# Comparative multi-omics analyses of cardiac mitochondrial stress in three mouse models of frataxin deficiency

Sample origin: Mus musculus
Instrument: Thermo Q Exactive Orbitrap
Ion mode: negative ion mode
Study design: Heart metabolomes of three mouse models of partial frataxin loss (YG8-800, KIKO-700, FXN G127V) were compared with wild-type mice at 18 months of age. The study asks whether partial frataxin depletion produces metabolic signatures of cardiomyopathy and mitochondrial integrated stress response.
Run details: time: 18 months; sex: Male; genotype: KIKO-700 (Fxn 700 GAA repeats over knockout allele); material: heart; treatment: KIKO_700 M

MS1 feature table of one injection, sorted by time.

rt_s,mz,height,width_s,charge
846,206.046,1.4e4,15,-
846,175.040,1.3e4,13,-
848,114.936,4.6e4,41,-
848,150.001,3.0e4,13,-
848,73.899,2.1e4,8,-
848,97.041,1.4e4,36,-
848,422.087,1.3e4,12,-
849,588.075,3.4e4,17,-
849,137.987,2.8e4,69,-
849,185.045,1.4e4,32,-
849,197.895,1.3e4,17,-
850,254.913,5.0e4,20,-
850,785.026,4.4e4,15,-
850,274.872,3.3e4,17,-
850,807.009,3.2e4,16,-
850,763.044,3.0e4,17,-
850,148.015,2.2e4,167,-
850,703.017,2.0e4,15,-
850,195.041,1.3e4,32,-
852,73.899,2.3e4,8,-
852,828.988,1.4e4,15,-
852,157.033,1.3e4,13,-
853,330.060,1.9e4,8,-
853,175.051,1.8e4,287,-
853,113.989,1.4e4,51,-
853,204.015,1.3e4,15,-
853,186.041,1.2e4,11,-
854,709.032,3.7e4,19,-
854,128.031,2.1e4,19,-
854,249.061,1.4e4,15,-
854,136.007,1.4e4,8,-
854,136.015,1.3e4,15,-
856,261.073,4.8e4,13,-
856,138.039,1.3e4,40,-
857,387.045,7.7e4,13,-
857,189.124,5.3e4,19,-
857,388.993,3.6e4,13,-
857,150.001,3.1e4,7,-
857,195.906,3.1e4,32,-
857,282.957,2.9e4,32,-
